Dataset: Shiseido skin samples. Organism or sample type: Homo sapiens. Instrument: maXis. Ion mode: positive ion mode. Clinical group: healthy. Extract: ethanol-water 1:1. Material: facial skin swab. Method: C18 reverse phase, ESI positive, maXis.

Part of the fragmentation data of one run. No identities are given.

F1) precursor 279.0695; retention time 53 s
100.989 <70> 116.068 <64> 117.039 <69> 121.069 <66> 136.076 <90> 189.043 <86> 207.026 <74> 207.051 <272> 214.097 <186> 219.054 <65> 227.080 <84> 233.068 <435> 251.079 <1000> 252.080 <148>

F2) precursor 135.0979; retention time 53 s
99.078 <48> 115.004 <43> 117.090 <1000> 117.873 <56> 126.043 <77> 131.974 <46> 135.100 <366>

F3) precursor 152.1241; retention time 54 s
107.076 <14> 114.045 <17> 117.090 <426> 117.116 <16> 118.094 <58> 125.001 <14> 133.088 <11> 135.101 <1000> 136.104 <54> 146.992 <12> 152.127 <162>

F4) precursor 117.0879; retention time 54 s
96.018 <109> 100.074 <150> 114.043 <1000> 117.091 <476>

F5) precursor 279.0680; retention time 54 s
135.052 <49> 181.037 <59> 189.041 <103> 207.049 <169> 208.059 <84> 212.076 <47> 213.003 <39> 214.089 <148> 219.047 <40> 219.229 <56> 225.062 <58> 233.067 <420> 235.206 <41> 251.080 <1000>

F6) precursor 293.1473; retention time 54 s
137.035 <12> 154.072 <12> 157.082 <1000> 158.085 <121> 158.116 <24> 177.069 <35> 195.081 <18> 235.113 <25> 249.040 <17> 291.140 <236>

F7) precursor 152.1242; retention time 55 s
89.059 <23> 99.082 <27> 105.036 <12> 114.041 <19> 117.091 <319> 118.094 <23> 118.115 <11> 124.998 <11> 134.895 <16> 135.102 <1000> 136.105 <52> 137.078 <13> 141.048 <15> 152.128 <154>

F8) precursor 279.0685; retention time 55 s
116.068 <62> 135.049 <80> 145.014 <75> 163.026 <75> 181.037 <80> 189.042 <151> 207.051 <338> 214.096 <138> 219.050 <45> 225.067 <74> 233.066 <335> 251.081 <1000> 252.085 <55> 269.087 <54>

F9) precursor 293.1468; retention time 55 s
137.037 <31> 153.029 <12> 157.083 <1000> 158.087 <129> 158.116 <38> 159.088 <27> 159.124 <19> 195.079 <22> 225.084 <21> 235.110 <47> 249.042 <11> 291.141 <144>

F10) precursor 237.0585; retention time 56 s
89.065 <143> 115.007 <99> 139.053 <176> 146.081 <100> 151.025 <107> 191.058 <280> 194.033 <136> 209.039 <142> 209.069 <422> 213.075 <115> 219.053 <1000> 219.082 <222> 220.054 <121> 235.113 <102>

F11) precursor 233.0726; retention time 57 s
107.050 <885> 131.971 <1000> 134.054 <961> 195.111 <676> 205.054 <686> 206.985 <495> 207.022 <714>

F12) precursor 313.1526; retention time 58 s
105.039 <65> 125.053 <66> 154.073 <315> 156.111 <65> 161.015 <59> 177.067 <70> 178.047 <63> 179.061 <58> 181.071 <488> 195.084 <75> 235.111 <120> 293.153 <1000> 294.156 <67> 298.174 <271>
